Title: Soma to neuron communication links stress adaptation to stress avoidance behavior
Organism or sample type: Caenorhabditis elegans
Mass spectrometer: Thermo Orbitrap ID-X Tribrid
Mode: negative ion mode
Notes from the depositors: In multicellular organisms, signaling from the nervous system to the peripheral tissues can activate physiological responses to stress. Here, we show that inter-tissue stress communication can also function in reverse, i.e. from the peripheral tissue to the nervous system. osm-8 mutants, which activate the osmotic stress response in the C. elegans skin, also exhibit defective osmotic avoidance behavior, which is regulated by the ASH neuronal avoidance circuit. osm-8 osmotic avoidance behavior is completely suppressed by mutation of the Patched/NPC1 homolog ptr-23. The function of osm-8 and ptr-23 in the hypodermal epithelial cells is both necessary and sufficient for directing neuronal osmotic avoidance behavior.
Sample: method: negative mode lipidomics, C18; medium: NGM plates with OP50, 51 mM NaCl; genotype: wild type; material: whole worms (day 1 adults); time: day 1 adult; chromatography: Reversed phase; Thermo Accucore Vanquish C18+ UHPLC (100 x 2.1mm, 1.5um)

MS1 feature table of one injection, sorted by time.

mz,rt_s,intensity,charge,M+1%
598.5413,844,2.4e5,1,35
796.5856,844,1.3e5,-,-
926.6095,846,2.4e5,1,58
787.5960,846,1.1e5,-,-
830.5911,846,8.2e4,1,69
429.2854,846,6.0e4,-,-
387.2749,846,5.2e4,-,-
836.6572,847,8.8e4,-,-
736.5281,849,4.2e5,1,42
615.5203,849,2.7e5,1,37
712.5281,849,1.1e5,-,-
784.5857,849,6.4e4,-,-
808.5851,851,2.3e5,1,42
738.5445,851,2.1e5,1,41
792.5539,851,6.5e4,-,-
704.5233,852,3.6e5,1,44
683.5827,852,1.4e5,-,-
764.5598,852,1.1e5,-,-
848.5412,854,1.1e5,-,-
725.5334,855,5.0e5,-,-
832.5471,855,2.1e5,1,48
597.4919,855,1.7e5,-,-
389.2906,855,5.9e4,-,-
915.6408,857,1.8e5,1,57
804.5537,857,8.5e4,-,-
359.1345,857,7.4e4,-,-
274.1012,857,5.6e4,-,-
816.6197,858,2.8e5,1,49
697.5618,858,1.8e5,1,46
828.5752,858,1.1e5,-,-
257.2397,858,6.0e4,-,-
491.2130,858,5.1e4,-,-
800.5798,860,3.8e5,1,56
688.5723,860,1.3e5,-,-
806.5908,860,1.2e5,-,-
789.5642,860,1.1e5,-,-
261.0978,860,9.6e4,-,-
280.2362,860,7.8e4,-,-
861.6316,860,6.4e4,-,-
507.2443,860,5.4e4,-,-
685.5622,861,5.5e5,1,50
761.5933,861,2.5e5,1,45
682.5620,861,1.7e5,-,-
288.9979,861,1.4e5,-,-
798.5262,861,1.1e5,-,-
503.2129,861,7.2e4,-,-
455.3375,861,6.9e4,-,-
432.9532,861,6.9e4,-,-
267.1601,861,5.3e4,-,-
661.5047,863,3.7e5,1,36
675.5331,863,3.0e5,1,35
774.5645,863,2.3e5,1,41
699.6089,863,2.2e5,-,-
289.9926,863,8.1e4,-,-
300.1532,863,6.5e4,-,-
345.1187,863,5.7e4,-,-
257.2121,863,5.3e4,-,-
752.5590,864,9.9e4,-,-
698.5934,864,5.6e4,-,-
415.3062,864,5.5e4,-,-
896.6374,866,3.3e5,1,72
764.5591,866,3.3e5,1,57
854.6268,866,1.7e5,1,57
675.4754,866,1.0e5,-,-
682.5045,866,9.9e4,-,-
314.0099,866,7.2e4,-,-
341.1238,866,6.8e4,-,-
642.5677,867,2.3e5,1,47
686.5115,867,2.2e5,-,-
702.4951,867,2.1e5,1,51
313.0785,867,1.8e5,-,-
685.5046,867,1.7e5,-,-
761.5351,867,1.2e5,-,-
493.4624,867,8.4e4,-,-
365.2673,867,5.9e4,-,-
330.1639,867,5.6e4,-,-
543.2809,867,5.1e4,-,-
860.6284,869,3.1e5,-,-
770.5706,869,3.1e5,-,-
940.6251,869,1.1e5,1,48
806.5318,869,8.1e4,-,-
738.5438,870,3.2e5,1,53
598.5415,870,1.1e5,-,-
908.6375,870,1.1e5,1,61
640.5520,870,7.5e4,-,-
519.3172,870,5.3e4,-,-
420.2317,870,5.2e4,-,-
395.3164,870,5.2e4,-,-
754.5383,872,3.6e5,1,52
824.5414,872,3.6e5,1,47
373.1865,872,3.4e5,-,-
798.5647,872,1.5e5,1,54
499.2910,872,6.2e4,-,-
529.3016,872,5.8e4,-,-
521.2601,872,5.7e4,-,-
559.3485,872,5.3e4,-,-
1486.0852,873,3.0e5,1,84
1448.0692,873,1.5e5,1,78
812.5794,873,1.5e5,-,-
463.2546,873,8.1e4,-,-
305.1241,873,6.5e4,-,-
589.2860,873,5.3e4,-,-
499.2546,873,5.3e4,-,-
395.1919,873,5.3e4,-,-
483.3687,873,5.1e4,-,-
762.5432,875,3.3e5,1,42
1474.0855,875,3.1e5,1,97
848.6453,875,1.9e5,-,-
623.4889,875,1.2e5,-,-
649.5047,875,9.0e4,-,-
547.2760,875,8.6e4,-,-
301.0928,875,6.5e4,-,-
509.2601,875,5.8e4,-,-
559.2757,875,5.3e4,-,-
573.3278,875,5.2e4,-,-
674.5125,876,2.7e5,-,-
842.6274,876,1.7e5,1,39
730.5822,876,1.3e5,-,-
760.5492,876,7.6e4,-,-
535.3122,876,6.4e4,-,-
812.5415,878,5.0e5,1,41
1462.0855,878,4.9e5,1,87
761.5699,878,1.8e5,1,45
535.2759,878,1.2e5,-,-
357.2643,878,6.8e4,-,-
515.3223,878,5.8e4,-,-
830.6275,879,1.3e5,-,-
772.5852,879,1.2e5,1,56
776.5595,879,9.4e4,-,-
816.5750,879,9.3e4,-,-
474.2861,879,5.5e4,-,-
882.6216,881,7.1e4,-,-
497.3845,881,5.3e4,-,-
784.5846,882,2.7e5,1,50
423.3840,882,7.7e4,-,-
832.5485,882,7.0e4,-,-
605.4785,884,4.8e5,1,39
844.6061,884,2.2e5,1,56
637.5045,884,2.1e5,-,-
731.5699,884,1.9e5,1,53
858.6767,884,1.6e5,-,-
745.5475,884,1.5e5,-,-
858.6655,884,1.1e5,-,-
411.3112,885,6.5e4,-,-
725.5356,887,5.3e5,-,-
940.6243,889,3.9e5,1,56
667.5514,889,1.2e5,-,-
861.5965,889,1.1e5,1,50
796.5850,889,5.1e4,-,-
740.5599,890,4.1e5,1,44
642.5677,890,2.3e5,-,-
843.6549,890,1.1e5,-,-
896.6372,890,8.9e4,-,-
572.4319,892,2.7e5,1,48
800.5801,892,1.2e5,-,-
638.5079,892,8.2e4,-,-
365.2672,892,6.6e4,-,-
314.0099,892,6.1e4,-,-
369.2279,892,5.3e4,-,-
682.5987,893,3.8e5,1,52
640.5519,893,2.8e5,1,44
828.6116,893,1.2e5,-,-
580.5306,893,1.1e5,-,-
844.5469,893,1.0e5,-,-
796.5462,893,8.1e4,-,-
805.6432,893,6.8e4,-,-
704.5231,895,5.3e5,1,36
677.5287,895,1.3e5,-,-
953.6789,895,6.0e4,-,-
358.1949,895,5.3e4,-,-
758.5600,896,4.1e5,-,-
674.5125,896,3.4e5,-,-
812.5797,896,1.9e5,1,53
775.5722,896,9.6e4,-,-
716.5308,896,9.2e4,-,-
390.1847,896,7.9e4,-,-
689.5123,896,7.6e4,-,-
545.2601,896,7.2e4,-,-
839.5597,896,6.1e4,-,-
812.5419,898,2.8e5,1,54
1462.0858,898,1.8e5,1,74
598.5165,898,1.1e5,-,-
874.5566,898,1.0e5,-,-
927.6750,898,8.6e4,-,-
432.9532,898,6.1e4,-,-
340.2935,898,5.7e4,-,-
459.2961,898,5.5e4,-,-
820.6060,899,4.6e5,1,38
847.6531,899,2.7e5,1,86
477.2339,899,2.0e5,-,-
649.5040,899,1.0e5,-,-
325.3111,899,5.5e4,-,-
411.2020,899,5.3e4,-,-
346.1586,899,5.2e4,-,-
816.5751,901,1.7e5,1,61
808.5464,901,1.5e5,-,-
341.1966,901,1.3e5,-,-
908.6377,901,6.2e4,-,-
589.3228,901,5.2e4,-,-
469.3532,901,5.2e4,-,-
